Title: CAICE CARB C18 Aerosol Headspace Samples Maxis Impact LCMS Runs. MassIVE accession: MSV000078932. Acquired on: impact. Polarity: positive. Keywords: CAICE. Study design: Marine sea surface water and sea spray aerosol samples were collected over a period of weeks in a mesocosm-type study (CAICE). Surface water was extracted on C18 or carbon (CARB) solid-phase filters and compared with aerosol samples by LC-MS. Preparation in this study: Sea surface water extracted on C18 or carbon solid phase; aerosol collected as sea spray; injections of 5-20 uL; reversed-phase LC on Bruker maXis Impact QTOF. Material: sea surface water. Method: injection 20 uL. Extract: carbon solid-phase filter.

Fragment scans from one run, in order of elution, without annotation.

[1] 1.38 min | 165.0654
63.906|11.7 / 92.021|12.4 /
92.048|79.1 / 93.057|22.4 /
108.066|39.0 / 109.075|100.0 /
119.062|31.0 / 120.061|11.4 /
120.937|11.9 / 132.081|11.2

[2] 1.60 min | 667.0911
353.950|7.3 / 466.884|7.0 /
475.157|9.1 / 476.415|7.2 /
477.995|7.0 / 540.011|17.2 /
542.223|8.7 / 558.005|12.2 /
622.026|100.0 / 623.026|15.4

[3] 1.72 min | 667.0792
175.035|4.8 / 176.952|5.0 /
245.937|4.8 / 394.993|5.0 /
415.974|5.0 / 457.986|5.3 /
539.994|13.4 / 590.255|5.1 /
622.028|100.0 / 623.027|10.3

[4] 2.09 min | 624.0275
477.989|4.7 / 540.006|10.7 /
558.014|3.5 / 622.029|100.0

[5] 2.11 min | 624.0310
477.989|5.1 / 540.004|10.2 /
558.014|3.7 / 622.029|100.0

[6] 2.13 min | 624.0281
477.989|4.5 / 540.005|11.0 /
558.016|3.3 / 622.029|100.0

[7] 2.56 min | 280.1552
211.106|26.3 / 234.109|22.5 /
235.104|21.8 / 236.105|59.7 /
237.107|31.3 / 248.111|24.1 /
251.133|100.0 / 252.133|33.4 /
263.128|29.7 / 280.153|26.0

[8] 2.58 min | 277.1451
54.963|11.9 / 145.078|23.6 /
159.088|34.9 / 169.077|11.9 /
210.102|22.3 / 221.089|17.7 /
236.107|51.9 / 247.095|12.8 /
251.132|100.0 / 263.130|50.4

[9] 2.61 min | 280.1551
145.074|35.0 / 161.071|21.6 /
221.094|23.1 / 234.110|24.9 /
236.109|100.0 / 248.107|20.3 /
251.132|82.3 / 252.136|39.1 /
263.134|26.5 / 280.152|25.7

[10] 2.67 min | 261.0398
92.048|8.5 / 98.978|15.3 /
132.071|11.2 / 145.076|100.0 /
146.079|10.7 / 185.105|13.4 /
189.104|19.0 / 213.111|13.6 /
215.117|9.6 / 245.123|12.0

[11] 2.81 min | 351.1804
181.077|6.0 / 211.897|6.7 /
275.131|8.4 / 287.135|6.0 /
288.129|10.5 / 289.127|5.8 /
305.136|7.3 / 333.169|55.2 /
334.176|11.2 / 351.181|100.0

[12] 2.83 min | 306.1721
145.075|32.9 / 211.100|40.5 /
235.099|37.8 / 236.098|33.2 /
248.103|27.0 / 263.125|38.0 /
287.136|22.6 / 289.145|100.0 /
290.150|34.6 / 306.176|87.6

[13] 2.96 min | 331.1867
131.061|31.3 / 132.070|24.2 /
133.074|30.7 / 145.077|28.4 /
149.062|44.8 / 184.100|30.1 /
187.131|27.2 / 199.125|100.0 /
200.127|39.1 / 313.189|27.2

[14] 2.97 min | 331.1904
131.061|15.8 / 132.069|12.3 /
133.072|11.9 / 145.078|22.8 /
149.059|10.6 / 173.070|11.9 /
199.123|100.0 / 200.127|10.6 /
277.146|11.6 / 331.192|93.1

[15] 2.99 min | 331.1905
132.068|24.0 / 133.078|23.4 /
145.077|27.8 / 171.101|9.9 /
184.101|16.3 / 199.125|100.0 /
200.128|20.2 / 236.112|9.3 /
251.132|7.8 / 331.191|41.8

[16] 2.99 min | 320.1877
87.004|32.9 / 132.070|35.7 /
146.080|26.3 / 146.162|24.9 /
177.103|26.8 / 183.094|39.0 /
187.087|47.4 / 212.799|26.3 /
291.166|100.0 / 292.167|40.4

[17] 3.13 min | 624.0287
477.989|4.9 / 540.004|11.6 /
558.018|4.4 / 622.029|100.0

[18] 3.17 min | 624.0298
455.987|3.1 / 477.991|5.2 /
540.006|12.0 / 558.015|4.2 /
622.029|100.0

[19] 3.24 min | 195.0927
92.047|10.7 / 93.057|4.6 /
116.983|4.2 / 122.096|4.1 /
129.057|4.4 / 167.072|4.1 /
177.970|3.7 / 192.020|3.8 /
193.044|4.0 / 195.093|100.0

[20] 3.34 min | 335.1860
145.081|14.5 / 191.112|10.7 /
215.154|21.9 / 215.162|21.2 /
217.169|10.8 / 243.149|100.0 /
244.158|13.3 / 263.159|11.5 /
317.191|11.9 / 333.202|13.9

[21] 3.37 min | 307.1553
234.099|9.1 / 235.097|16.5 /
248.108|13.6 / 260.106|7.9 /
269.171|7.7 / 274.124|7.8 /
289.144|32.4 / 290.124|13.5 /
290.149|8.7 / 307.157|100.0

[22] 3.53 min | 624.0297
393.972|3.9 / 455.987|3.4 /
477.987|4.5 / 540.005|11.8 /
558.017|3.9 / 622.029|100.0 /
624.033|3.5

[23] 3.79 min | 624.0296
475.993|3.1 / 477.991|4.5 /
540.005|12.1 / 558.015|5.3 /
622.029|100.0

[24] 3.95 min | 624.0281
475.993|3.6 / 477.989|4.3 /
540.006|13.3 / 558.015|3.9 /
622.029|100.0

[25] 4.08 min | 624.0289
475.995|3.3 / 477.989|4.1 /
540.006|11.7 / 558.017|3.8 /
622.029|100.0

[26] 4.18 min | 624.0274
475.995|3.5 / 477.989|5.4 /
540.007|12.9 / 558.017|4.1 /
622.029|100.0 / 624.029|3.9

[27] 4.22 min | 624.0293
393.973|3.7 / 475.993|3.4 /
477.991|4.1 / 540.003|12.3 /
558.016|4.2 / 622.029|100.0

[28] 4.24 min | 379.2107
161.072|16.1 / 221.080|20.3 /
236.108|100.0 / 237.114|18.7 /
333.129|14.4 / 359.230|20.3 /
361.125|15.9 / 361.198|16.9 /
364.183|31.5 / 379.211|79.2

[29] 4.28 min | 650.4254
131.080|5.6 / 228.989|5.7 /
274.938|6.5 / 475.997|8.4 /
477.984|10.5 / 540.001|12.7 /
557.994|8.2 / 622.029|100.0 /
622.121|7.5 / 623.032|11.3

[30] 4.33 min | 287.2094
132.067|29.7 / 133.098|10.3 /
145.075|10.1 / 158.087|8.1 /
167.077|8.0 / 227.163|8.8 /
255.153|7.4 / 257.163|11.3 /
271.215|10.2 / 287.213|100.0

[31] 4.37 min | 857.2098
219.176|100.0 / 220.180|14.1 /
622.028|21.7

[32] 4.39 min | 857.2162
203.150|6.1 / 219.176|100.0 /
220.180|23.8 / 402.781|6.9 /
455.335|5.4 / 540.013|6.6 /
622.030|37.3 / 623.039|6.2 /
657.226|6.2 / 733.804|5.7

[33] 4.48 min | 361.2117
159.092|68.3 / 173.070|22.7 /
177.104|100.0 / 227.152|27.9 /
245.193|22.9 / 299.242|31.7 /
325.226|27.7 / 327.199|27.9 /
359.228|32.2 / 361.215|26.7

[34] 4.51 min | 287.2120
145.072|28.2 / 160.972|18.4 /
163.082|37.1 / 165.068|17.7 /
177.090|42.3 / 209.180|18.0 /
243.190|29.5 / 257.164|18.7 /
269.200|21.6 / 287.214|100.0

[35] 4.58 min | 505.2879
227.121|21.9 / 243.152|68.8 /
244.150|18.4 / 261.159|20.0 /
261.889|17.0 / 317.196|17.0 /
332.161|20.3 / 335.196|30.1 /
487.269|32.1 / 505.290|100.0

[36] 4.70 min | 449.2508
145.078|27.6 / 174.076|14.1 /
266.145|14.8 / 271.184|33.5 /
299.176|69.3 / 300.179|19.3 /
313.189|23.7 / 314.195|15.9 /
331.201|100.0 / 332.206|27.0

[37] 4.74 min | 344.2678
145.074|25.2 / 146.090|10.2 /
169.101|10.6 / 174.070|10.4 /
267.879|12.3 / 325.220|18.5 /
326.238|15.2 / 327.247|100.0 /
328.249|39.1 / 344.268|40.1

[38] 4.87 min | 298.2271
127.079|18.7 / 131.062|16.8 /
133.073|18.2 / 176.976|16.3 /
203.138|14.4 / 208.111|13.1 /
234.949|13.6 / 245.177|13.6 /
270.196|14.4 / 298.229|100.0

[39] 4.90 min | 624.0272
393.972|3.1 / 455.988|4.2 /
475.994|3.5 / 477.989|6.6 /
540.006|13.5 / 558.013|4.4 /
622.028|100.0 / 624.031|3.2

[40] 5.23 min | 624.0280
393.975|4.3 / 413.980|3.1 /
477.990|5.1 / 540.007|10.5 /
541.012|3.3 / 558.019|5.2 /
622.029|100.0

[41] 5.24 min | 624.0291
477.990|4.9 / 540.006|12.4 /
558.018|3.5 / 622.029|100.0

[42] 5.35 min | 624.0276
393.969|3.3 / 455.989|3.7 /
477.987|6.1 / 540.008|11.8 /
558.017|4.6 / 622.028|100.0

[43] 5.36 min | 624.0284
413.978|3.9 / 455.986|3.2 /
475.996|3.1 / 477.989|5.5 /
540.004|12.5 / 558.013|4.3 /
622.029|100.0 / 624.036|3.8

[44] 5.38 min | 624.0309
393.972|3.4 / 477.989|6.9 /
540.006|12.2 / 558.022|4.2 /
622.030|100.0 / 624.031|3.5

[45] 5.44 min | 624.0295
393.975|5.5 / 455.985|3.5 /
475.993|4.0 / 477.988|7.1 /
540.006|15.0 / 558.018|5.7 /
622.029|100.0

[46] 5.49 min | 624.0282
415.972|3.2 / 477.991|6.2 /
540.004|12.8 / 558.017|3.7 /
622.029|100.0

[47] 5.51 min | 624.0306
393.972|3.1 / 475.995|3.9 /
477.989|4.1 / 540.005|13.8 /
622.029|100.0

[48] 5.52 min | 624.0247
477.987|4.7 / 540.006|10.5 /
558.015|4.5 / 622.030|100.0

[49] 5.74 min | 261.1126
105.067|12.0 / 143.063|29.1 /
147.117|17.6 / 151.113|46.4 /
165.129|22.7 / 175.116|19.3 /
193.125|34.2 / 225.151|13.1 /
252.875|11.7 / 261.114|100.0

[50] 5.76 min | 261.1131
98.976|36.3 / 100.970|14.2 /
143.061|30.6 / 161.025|14.2 /
165.127|26.0 / 177.017|13.5 /
218.978|15.2 / 219.055|14.2 /
255.007|14.2 / 261.113|100.0

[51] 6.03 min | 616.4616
104.996|77.4 / 128.949|90.3 /
257.024|90.3 / 264.985|79.1 /
301.214|87.1 / 317.901|74.2 /
455.017|100.0 / 539.989|83.9 /
540.030|88.7 / 558.006|75.8

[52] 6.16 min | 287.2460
98.982|13.1 / 107.093|14.2 /
109.111|13.9 / 130.871|12.8 /
132.066|12.8 / 133.101|16.9 /
175.146|12.8 / 209.163|13.9 /
230.107|14.7 / 287.248|100.0

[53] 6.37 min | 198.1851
98.974|100.0 / 113.982|11.1 /
116.972|12.7 / 116.987|10.8 /
128.967|11.6 / 142.056|12.2 /
145.082|13.0 / 152.968|9.8 /
157.980|12.2 / 198.187|20.4

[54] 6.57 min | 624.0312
475.995|3.2 / 477.988|6.1 /
540.004|15.4 / 558.017|3.5 /
622.029|100.0

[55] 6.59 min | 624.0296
477.989|4.4 / 540.005|11.3 /
558.015|3.7 / 622.030|100.0

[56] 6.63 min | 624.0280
413.980|3.4 / 475.993|4.5 /
477.993|5.5 / 540.007|14.0 /
558.014|4.0 / 622.029|100.0 /
624.034|3.2

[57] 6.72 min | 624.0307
475.994|4.3 / 477.992|5.7 /
540.007|14.3 / 558.012|5.7 /
622.029|100.0

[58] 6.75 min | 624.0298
393.970|3.8 / 413.971|3.9 /
475.994|3.1 / 477.994|8.4 /
540.006|15.8 / 558.010|6.0 /
622.030|100.0 / 624.037|3.9

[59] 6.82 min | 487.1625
104.995|24.5 / 184.893|14.0 /
206.914|13.2 / 219.989|14.5 /
254.985|11.3 / 280.910|13.5 /
287.176|20.8 / 292.995|11.9 /
323.160|100.0 / 325.161|12.1

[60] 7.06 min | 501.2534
104.990|17.3 / 105.993|8.1 /
186.999|10.4 / 202.086|7.6 /
223.073|11.8 / 240.008|7.9 /
388.257|9.6 / 403.257|8.4 /
488.757|8.1 / 501.257|100.0
